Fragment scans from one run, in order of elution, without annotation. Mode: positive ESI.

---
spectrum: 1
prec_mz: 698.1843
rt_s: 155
peak_list:
  638.311: 1.000
  638.160: 0.315
  582.247: 0.210
  637.307: 0.122
  581.245: 0.062
  594.170: 0.049
  526.185: 0.037
  656.173: 0.035

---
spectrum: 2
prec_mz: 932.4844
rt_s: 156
peak_list:
  637.308: 1.000
  654.335: 0.518
  932.489: 0.162
  581.242: 0.083

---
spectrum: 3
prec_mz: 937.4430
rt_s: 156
peak_list:
  937.445: 1.000
  659.289: 0.959
  301.141: 0.393
  637.304: 0.062
  583.390: 0.031

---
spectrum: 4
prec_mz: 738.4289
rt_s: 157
peak_list:
  738.419: 1.000
  637.307: 0.298
  102.127: 0.200
  581.240: 0.128
  102.091: 0.023
  525.175: 0.017
  659.287: 0.012

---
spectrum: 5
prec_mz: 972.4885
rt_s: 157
peak_list:
  637.307: 1.000
  654.333: 0.457
  972.484: 0.337
  638.312: 0.147
  581.243: 0.133
  655.336: 0.042

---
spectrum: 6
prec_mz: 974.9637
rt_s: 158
peak_list:
  637.308: 1.000
  974.964: 0.884
  659.290: 0.680
  654.334: 0.251
  638.308: 0.165
  581.241: 0.128
  660.292: 0.082
  639.314: 0.073
  966.451: 0.055
  655.335: 0.042

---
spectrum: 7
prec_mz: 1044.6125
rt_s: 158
peak_list:
  637.309: 1.000
  654.335: 0.569
  1044.619: 0.369
  408.368: 0.093
  391.284: 0.090
  581.243: 0.076
  391.342: 0.030

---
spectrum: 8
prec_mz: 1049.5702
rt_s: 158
peak_list:
  1049.572: 1.000
  413.268: 0.440
  659.290: 0.387
  413.323: 0.223

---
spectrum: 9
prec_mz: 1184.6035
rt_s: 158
peak_list:
  531.276: 1.000
  1184.608: 0.422
  548.303: 0.183
  397.202: 0.059
  637.308: 0.057
  411.182: 0.030

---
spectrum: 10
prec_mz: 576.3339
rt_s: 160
peak_list:
  531.272: 1.000
  576.337: 0.923
  119.084: 0.241
  397.201: 0.132
  184.071: 0.126
  263.128: 0.078
  558.390: 0.065
  559.306: 0.046
  133.064: 0.045
  307.117: 0.043

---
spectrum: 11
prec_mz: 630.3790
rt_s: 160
peak_list:
  630.379: 1.000
  531.275: 0.466
  119.084: 0.108
  100.112: 0.094
  263.128: 0.052
  397.206: 0.048
  600.311: 0.045
  133.065: 0.031
  307.117: 0.029
  571.303: 0.024

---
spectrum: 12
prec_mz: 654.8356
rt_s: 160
peak_list:
  637.307: 1.000
  638.312: 0.793
  581.245: 0.581
  582.249: 0.247
  525.182: 0.179
  337.024: 0.061
  393.088: 0.058
  526.185: 0.057
  469.121: 0.035
  654.834: 0.033

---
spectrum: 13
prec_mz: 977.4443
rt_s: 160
peak_list:
  977.444: 1.000
  659.290: 0.917
  660.291: 0.095

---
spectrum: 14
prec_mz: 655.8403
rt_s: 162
peak_list:
  638.311: 1.000
  639.315: 0.459
  582.248: 0.412
  583.251: 0.149
  526.185: 0.100
  581.245: 0.074
  637.309: 0.052
  525.180: 0.040

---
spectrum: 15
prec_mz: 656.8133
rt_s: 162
peak_list:
  639.315: 1.000
  637.308: 0.766
  583.251: 0.334
  656.807: 0.333
  581.238: 0.268
  640.317: 0.237
  654.339: 0.139
  582.250: 0.081
  527.189: 0.079
  616.175: 0.064

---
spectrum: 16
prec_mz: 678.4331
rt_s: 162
peak_list:
  618.181: 1.000
  184.073: 0.214
  617.177: 0.103
  637.303: 0.103
  637.325: 0.068
  581.237: 0.030

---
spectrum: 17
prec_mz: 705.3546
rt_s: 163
peak_list:
  705.348: 1.000
  69.046: 0.102
  413.273: 0.067
  184.072: 0.067
  645.324: 0.049
  617.182: 0.024
  703.098: 0.019
  664.328: 0.014
  185.076: 0.014
  646.333: 0.013

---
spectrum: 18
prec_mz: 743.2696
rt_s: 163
peak_list:
  699.283: 1.000
  683.449: 0.115
  639.168: 0.112
  413.266: 0.063
  659.293: 0.048
  660.289: 0.043
  661.292: 0.037
  353.389: 0.031

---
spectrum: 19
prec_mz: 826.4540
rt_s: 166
peak_list:
  531.276: 1.000
  548.301: 0.108
  397.199: 0.059
  826.458: 0.052
  119.085: 0.045

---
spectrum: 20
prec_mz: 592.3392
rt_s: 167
peak_list:
  592.340: 1.000
  433.156: 0.802
  377.094: 0.327
  575.295: 0.131
  533.282: 0.084
  59.063: 0.083
  557.459: 0.055
  321.030: 0.054
  531.273: 0.047
  575.461: 0.041

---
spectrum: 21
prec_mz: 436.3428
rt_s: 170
peak_list:
  436.341: 1.000
  419.255: 0.790
  391.286: 0.542
  149.022: 0.417
  401.333: 0.168
  377.123: 0.139
  167.034: 0.105
  419.320: 0.095
  181.027: 0.075
  321.201: 0.068

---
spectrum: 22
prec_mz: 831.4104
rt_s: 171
peak_list:
  553.255: 1.000
  831.411: 0.224
  301.142: 0.042

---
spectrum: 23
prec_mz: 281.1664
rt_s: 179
peak_list:
  151.028: 1.000
  150.026: 0.936
  149.022: 0.665
  281.164: 0.268
  207.092: 0.206
  206.087: 0.070
  123.032: 0.042
  205.085: 0.035
  121.026: 0.031

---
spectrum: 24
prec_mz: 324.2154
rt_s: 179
peak_list:
  279.163: 1.000
  149.022: 0.955
  205.086: 0.482
  307.267: 0.424
  279.094: 0.363
  115.075: 0.173
  307.156: 0.125
  306.239: 0.125
  289.165: 0.122
  282.212: 0.090

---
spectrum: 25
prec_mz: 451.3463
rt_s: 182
peak_list:
  451.346: 1.000
  59.063: 0.350
  173.082: 0.171
  60.065: 0.081
  434.162: 0.066
  60.081: 0.064
  434.346: 0.055
  301.141: 0.051
  392.277: 0.042
  184.075: 0.040

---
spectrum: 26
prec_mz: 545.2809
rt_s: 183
peak_list:
  435.171: 1.000
  545.278: 0.630
  229.002: 0.269
  183.041: 0.120
  379.107: 0.081
  165.030: 0.033

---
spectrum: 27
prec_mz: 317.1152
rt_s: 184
peak_list:
  317.117: 1.000
  256.967: 0.114
  128.954: 0.082
  246.224: 0.063
  299.192: 0.028
  282.253: 0.018
  98.980: 0.016
  69.068: 0.009
  106.082: 0.005

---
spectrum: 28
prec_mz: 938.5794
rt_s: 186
peak_list:
  531.276: 1.000
  938.582: 0.260
  391.287: 0.134
  548.303: 0.095
  397.201: 0.060
  119.085: 0.034

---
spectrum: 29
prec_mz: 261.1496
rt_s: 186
peak_list:
  98.976: 1.000
  226.182: 0.865
  158.994: 0.198
  88.113: 0.147
  140.010: 0.124
  59.066: 0.121
  244.201: 0.082
  138.090: 0.061
  99.975: 0.052

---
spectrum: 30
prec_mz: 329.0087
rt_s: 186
peak_list:
  98.984: 1.000
  174.991: 0.457
  252.997: 0.438
  250.999: 0.434
  176.988: 0.376
  130.156: 0.191
  88.110: 0.181
  59.065: 0.156
  255.119: 0.123
  270.144: 0.101

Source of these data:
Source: Mus musculus
This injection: time: 24 weeks of age; strain: C57BL/6; treatment: high-fat diet; material: plasma
Dataset: Metabolomics Workbench ST000676 - GNPS - Effect of high fat diet and streptozotocin treatment on neuropathy
